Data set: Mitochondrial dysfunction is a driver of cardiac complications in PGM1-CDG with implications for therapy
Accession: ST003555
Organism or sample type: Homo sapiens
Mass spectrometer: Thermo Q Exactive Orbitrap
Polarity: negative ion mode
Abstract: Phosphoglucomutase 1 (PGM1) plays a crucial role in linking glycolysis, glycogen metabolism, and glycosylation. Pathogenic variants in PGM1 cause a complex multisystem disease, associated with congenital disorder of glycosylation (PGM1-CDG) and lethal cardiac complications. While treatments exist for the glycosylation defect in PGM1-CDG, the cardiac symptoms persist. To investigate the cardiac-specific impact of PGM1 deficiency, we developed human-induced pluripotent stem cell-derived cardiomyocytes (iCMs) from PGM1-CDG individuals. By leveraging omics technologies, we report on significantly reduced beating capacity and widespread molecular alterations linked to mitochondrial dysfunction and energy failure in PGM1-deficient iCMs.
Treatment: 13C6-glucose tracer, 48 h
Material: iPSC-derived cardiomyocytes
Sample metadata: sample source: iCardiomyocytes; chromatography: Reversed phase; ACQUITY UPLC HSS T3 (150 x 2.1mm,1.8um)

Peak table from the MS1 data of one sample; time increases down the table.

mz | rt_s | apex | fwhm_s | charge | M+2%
318.973 | 56 | 1.4e6 | 3 | - | -
269.013 | 56 | 9.8e5 | 3 | - | -
683.267 | 56 | 5.2e5 | 4 | 1 | -
127.001 | 57 | 8.3e6 | 2 | - | -
317.976 | 57 | 8.0e6 | 4 | 1 | -
283.028 | 57 | 6.1e6 | 24 | 1 | 15
398.982 | 57 | 1.9e6 | 3 | - | -
467.967 | 57 | 9.5e5 | 2 | - | -
385.964 | 57 | 7.3e5 | 2 | - | -
400.977 | 57 | 7.0e5 | 2 | - | -
351.015 | 57 | 5.5e5 | 2 | - | -
235.979 | 57 | 5.5e5 | 4 | - | -
314.978 | 57 | 4.3e5 | 3 | - | -
481.983 | 58 | 5.4e6 | 3 | 1 | -
399.979 | 58 | 4.6e6 | 2 | 1 | -
480.985 | 58 | 1.4e6 | 3 | - | -
563.986 | 58 | 9.5e5 | 3 | 1 | -
645.989 | 58 | 5.9e5 | 3 | - | -
333.950 | 58 | 5.0e5 | 5 | - | -
482.980 | 58 | 4.7e5 | 3 | - | -
562.989 | 58 | 4.7e5 | 4 | - | -
433.019 | 58 | 4.6e5 | 2 | - | -
414.956 | 58 | 4.5e5 | 3 | - | -
497.957 | 58 | 1.9e6 | 5 | 1 | 7
209.004 | 58 | 1.9e6 | 31 | - | -
415.953 | 58 | 1.3e6 | 5 | - | -
579.960 | 58 | 6.2e5 | 5 | - | -
496.959 | 58 | 5.0e5 | 3 | - | -
291.007 | 59 | 3.7e6 | 28 | - | -
143.021 | 59 | 1.9e6 | 30 | - | -
155.033 | 59 | 4.9e5 | 16 | - | -
455.013 | 59 | 1.3e6 | 11 | 1 | -
537.017 | 59 | 8.9e5 | 11 | 1 | -
169.048 | 59 | 8.0e5 | 21 | - | -
619.020 | 59 | 4.9e5 | 10 | - | -
373.010 | 60 | 2.4e6 | 13 | 1 | -
127.997 | 60 | 1.4e6 | 13 | - | -
716.996 | 60 | 5.2e5 | 10 | - | -
156.991 | 61 | 1.6e7 | 5 | - | -
551.033 | 62 | 9.3e6 | 9 | 1 | 4
633.036 | 62 | 4.9e6 | 9 | - | -
447.035 | 62 | 3.6e6 | 22 | - | -
463.008 | 62 | 2.3e6 | 20 | 1 | 24
404.003 | 62 | 2.3e6 | 10 | - | -
895.014 | 62 | 1.7e6 | 8 | 1 | 11
381.004 | 62 | 1.4e6 | 22 | - | -
158.989 | 62 | 1.4e6 | 30 | - | -
977.015 | 62 | 9.1e5 | 8 | 1 | -
529.038 | 62 | 8.7e5 | 23 | 1 | 14
814.016 | 62 | 8.0e5 | 8 | 1 | -
478.984 | 62 | 7.4e5 | 24 | 1 | -
568.965 | 62 | 5.0e5 | 12 | - | -
651.007 | 62 | 5.0e5 | 9 | 1 | -
709.017 | 62 | 4.8e5 | 16 | 1 | -
821.000 | 62 | 4.8e5 | 7 | - | -
650.968 | 62 | 4.4e5 | 10 | - | -
142.020 | 62 | 9.4e6 | 10 | - | -
365.031 | 62 | 3.4e6 | 25 | 1 | 15
910.988 | 62 | 2.1e6 | 7 | - | -
545.012 | 62 | 8.6e5 | 22 | 1 | 25
611.041 | 62 | 5.7e5 | 12 | 1 | -
449.032 | 62 | 5.3e5 | 17 | - | -
961.042 | 62 | 4.9e5 | 9 | - | -
746.985 | 63 | 3.4e6 | 8 | 1 | 14
680.957 | 63 | 1.8e6 | 8 | 1 | 20
404.998 | 63 | 1.6e6 | 10 | 1 | -
299.002 | 63 | 8.9e5 | 9 | - | -
992.989 | 63 | 8.5e5 | 7 | 1 | 19
634.994 | 63 | 6.5e5 | 10 | 1 | -
627.015 | 63 | 6.0e5 | 22 | 1 | 24
1008.962 | 63 | 5.3e5 | 6 | - | -
567.007 | 63 | 1.2e7 | 9 | 1 | 6
649.009 | 63 | 7.9e6 | 9 | 1 | -
582.981 | 63 | 6.5e6 | 9 | 1 | 13
238.994 | 63 | 6.1e6 | 22 | 1 | 7
731.011 | 63 | 5.6e6 | 9 | 1 | 6
664.983 | 63 | 5.2e6 | 8 | 1 | 14
813.013 | 63 | 4.0e6 | 7 | - | -
336.970 | 63 | 3.6e6 | 12 | 1 | 16
715.038 | 63 | 3.4e6 | 9 | 1 | 6
797.039 | 63 | 1.8e6 | 9 | 1 | -
141.014 | 63 | 1.4e6 | 5 | - | -
516.952 | 63 | 1.2e6 | 10 | - | -
470.988 | 63 | 1.2e6 | 12 | 1 | 10
762.959 | 63 | 1.1e6 | 8 | 1 | 24
926.961 | 63 | 1.1e6 | 7 | 1 | 29
634.039 | 63 | 9.1e5 | 9 | 1 | -
552.991 | 63 | 8.4e5 | 12 | - | -
879.041 | 63 | 8.1e5 | 8 | - | -
434.948 | 63 | 7.7e5 | 10 | - | -
448.037 | 63 | 5.6e5 | 24 | 1 | -
305.013 | 63 | 4.9e5 | 10 | - | -
500.977 | 64 | 6.6e6 | 9 | 1 | 13
418.974 | 64 | 6.3e6 | 10 | 1 | 15
828.987 | 64 | 3.1e6 | 7 | 1 | 13
598.955 | 64 | 1.8e6 | 8 | 1 | 20
388.984 | 64 | 1.4e6 | 28 | - | -
844.960 | 64 | 1.1e6 | 7 | 1 | -
911.991 | 64 | 5.3e5 | 7 | - | -
486.962 | 64 | 5.2e5 | 13 | - | -
